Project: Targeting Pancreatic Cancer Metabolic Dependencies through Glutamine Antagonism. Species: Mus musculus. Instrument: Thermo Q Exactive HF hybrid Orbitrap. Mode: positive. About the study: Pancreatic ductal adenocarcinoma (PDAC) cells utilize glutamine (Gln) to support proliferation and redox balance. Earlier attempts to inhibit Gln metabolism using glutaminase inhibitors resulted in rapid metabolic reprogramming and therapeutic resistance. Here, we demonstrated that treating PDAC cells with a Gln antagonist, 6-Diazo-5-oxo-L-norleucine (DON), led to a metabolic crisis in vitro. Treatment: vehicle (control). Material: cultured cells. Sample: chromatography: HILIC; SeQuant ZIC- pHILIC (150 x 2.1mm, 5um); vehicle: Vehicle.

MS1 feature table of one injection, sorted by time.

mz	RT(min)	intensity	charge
175.1440	16.18	1.6e5	1
640.0426	16.18	8.2e4	1
988.7650	16.18	5.8e4	-
121.9361	16.18	3.4e4	-
933.9449	16.22	4.4e4	-
988.8811	16.22	4.1e4	-
165.0880	16.26	1.3e5	-
121.9137	16.26	4.3e4	-
519.1771	16.29	3.6e4	-
137.0457	16.31	4.1e4	-
78.0362	16.31	3.8e4	-
156.0768	16.33	6.7e4	-
306.0745	16.33	4.1e4	-
121.8922	16.33	3.6e4	-
244.1903	16.35	3.5e4	-
121.9140	16.40	3.9e4	-
214.6466	16.40	3.4e4	-
147.9836	16.42	7.6e4	-
300.8910	16.42	5.4e4	-
618.0720	16.42	4.8e4	-
372.0339	16.42	4.0e4	-
212.0402	16.44	6.5e4	-
330.0720	16.46	1.4e5	-
262.9063	16.46	6.9e4	-
121.9663	16.50	7.3e4	-
185.1284	16.52	1.7e5	-
145.9854	16.55	2.0e5	-
369.2485	16.55	8.2e4	-
172.1159	16.55	7.1e4	-
121.9153	16.55	4.3e4	-
268.1032	16.57	3.9e4	-
831.1953	16.59	5.7e4	-
121.9155	16.59	4.5e4	-
831.2772	16.61	3.9e4	-
179.1283	16.70	1.9e5	2
362.9839	16.70	1.2e5	-
357.2484	16.70	1.0e5	1
298.1866	16.72	1.3e5	-
212.1503	16.75	8.2e4	-
405.0082	16.81	2.2e5	1
212.1515	16.81	9.3e4	-
598.0657	16.81	9.3e4	-
422.0343	16.81	4.3e4	-
193.1336	16.81	3.6e4	-
603.0214	16.83	1.0e5	1
212.0395	16.83	9.0e4	-
625.0031	16.83	4.6e4	-
76.0764	16.83	4.5e4	-
906.3032	16.83	3.5e4	-
906.5760	16.86	5.4e4	-
250.0377	16.92	5.4e4	-
212.1504	17.10	7.7e4	-
709.9324	17.10	4.7e4	-
78.0384	17.13	3.4e4	-
212.0400	17.15	6.6e4	-
146.1651	17.15	3.5e4	-
152.0917	17.22	4.8e4	-
86.1115	17.30	1.1e5	-
831.2796	17.30	3.5e4	-
86.0822	17.32	9.6e4	-
78.0145	17.32	3.7e4	-
779.7890	17.32	3.5e4	-
86.1112	17.35	9.1e4	-
714.9765	17.35	4.4e4	-
121.8938	17.35	4.3e4	-
87.0938	17.37	8.4e4	-
121.9186	17.41	5.3e4	-
830.9445	17.41	4.7e4	-
78.0164	17.41	4.0e4	-
612.6929	17.41	3.9e4	-
121.9403	17.41	3.7e4	-
86.0824	17.43	1.3e5	-
659.7454	17.43	5.0e4	-
78.0381	17.43	4.3e4	-
78.0153	17.43	4.0e4	-
87.0938	17.45	1.0e5	-
714.6394	17.45	7.3e4	-
86.1258	17.45	4.2e4	-
621.3166	17.45	3.9e4	-
86.1114	17.48	1.8e5	1
121.9143	17.50	6.0e4	-
710.0750	17.50	5.3e4	-
659.8244	17.50	4.3e4	-
714.5567	17.54	5.2e4	3
78.0372	17.54	4.9e4	-
659.6696	17.54	4.7e4	-
121.9154	17.56	6.1e4	-
152.0917	17.56	4.8e4	-
121.8946	17.56	4.7e4	-
121.9368	17.58	5.1e4	-
86.1258	17.58	4.8e4	-
714.9739	17.58	4.7e4	-
78.0363	17.58	4.4e4	-
831.1114	17.58	4.4e4	-
86.1114	17.61	1.7e5	-
123.0404	17.61	4.0e4	-
121.9162	17.65	6.3e4	-
714.7286	17.65	4.8e4	-
121.9374	17.65	4.6e4	-
78.0143	17.65	4.5e4	-
659.8982	17.65	4.1e4	-
78.0373	17.65	4.0e4	-
121.8932	17.67	4.5e4	-
86.0825	17.70	1.4e5	-
714.8077	17.70	5.5e4	-
121.9386	17.72	4.5e4	-
86.1116	17.74	1.2e5	-
86.0831	17.74	1.1e5	-
78.0265	17.74	3.8e4	-
78.0157	17.74	3.6e4	-
144.9276	17.76	4.2e4	-
78.0148	17.81	4.0e4	-
70.0658	17.83	1.8e5	-
212.1515	17.83	6.2e4	-
212.0404	17.83	5.1e4	-
831.2780	17.85	3.8e4	-
121.9169	17.87	5.1e4	-
121.9389	17.87	3.8e4	-
78.0156	17.87	3.7e4	-
779.5168	17.89	4.6e4	-
117.0741	17.91	6.3e4	-
714.7236	17.91	4.8e4	-
344.1837	17.91	4.6e4	-
121.8946	17.91	4.4e4	-
121.9393	17.94	3.7e4	-
212.1499	18.00	6.3e4	-
714.4741	18.00	4.3e4	-
86.0823	18.03	4.4e4	-
137.0457	18.03	4.0e4	-
709.7896	18.09	4.0e4	-
714.8911	18.16	4.5e4	-
121.9157	18.16	3.8e4	-
123.5943	18.18	4.5e4	-
255.0969	18.20	7.0e4	-
212.0403	18.20	5.3e4	-
144.1019	18.23	9.7e4	-
228.1956	18.27	5.5e4	-
659.7437	18.29	4.4e4	-
252.0478	18.32	3.7e4	-
212.0387	18.34	7.5e4	-
86.0606	18.34	4.1e4	-
121.9172	18.34	3.6e4	-
220.9251	18.37	1.8e5	-
212.1515	18.41	6.5e4	-
121.9150	18.41	3.8e4	-
212.0403	18.43	5.7e4	-
112.0871	18.46	2.0e5	-
212.1500	18.55	6.3e4	-
228.1955	18.55	5.8e4	-
714.6423	18.55	3.7e4	-
212.1521	18.68	5.7e4	-
325.1596	18.70	1.4e5	1
137.0708	18.70	7.3e4	-
212.1496	18.75	5.7e4	-
347.1415	18.77	5.0e4	-
121.9163	18.77	3.8e4	-
193.0948	18.79	6.2e4	-
445.1632	18.79	6.1e4	1
123.9644	18.88	3.7e4	-
186.9119	18.91	7.0e4	-
198.9434	18.95	4.1e4	-
252.0483	18.95	3.5e4	-
121.9151	19.04	4.2e4	-
78.0364	19.13	3.6e4	-
78.0138	19.13	3.5e4	-
121.8927	19.20	4.7e4	-
121.9145	19.20	3.7e4	-
211.3651	19.24	3.6e4	-
129.1023	19.27	1.8e5	-
103.9557	19.27	1.1e5	-
137.1161	19.27	1.0e5	-
212.1501	19.27	9.0e4	-
78.0133	19.27	4.2e4	-
78.0251	19.27	3.8e4	-
78.0369	19.27	3.6e4	-
154.1236	19.29	1.8e5	-
199.0907	19.29	1.6e5	-
423.1812	19.29	4.8e4	-
78.0141	19.29	4.7e4	-
154.1298	19.29	4.7e4	-
231.0694	19.29	4.6e4	-
89.0918	19.29	4.2e4	-
212.0385	19.31	9.9e4	-
78.0376	19.31	4.9e4	-
231.0688	19.31	4.1e4	-
121.9163	19.33	6.9e4	-
709.9323	19.33	6.6e4	-
121.9380	19.33	5.1e4	-
191.1024	19.33	4.2e4	-
121.8935	19.33	4.1e4	-
147.0802	19.33	3.8e4	-
136.1000	19.35	9.0e4	-
163.1329	19.35	5.9e4	-
78.0153	19.35	4.7e4	-
121.9149	19.40	6.0e4	-
621.4419	19.40	4.1e4	-
78.0258	19.40	3.8e4	-
121.9173	19.44	4.1e4	-
710.2188	19.46	5.1e4	-
217.1068	19.53	3.6e4	-
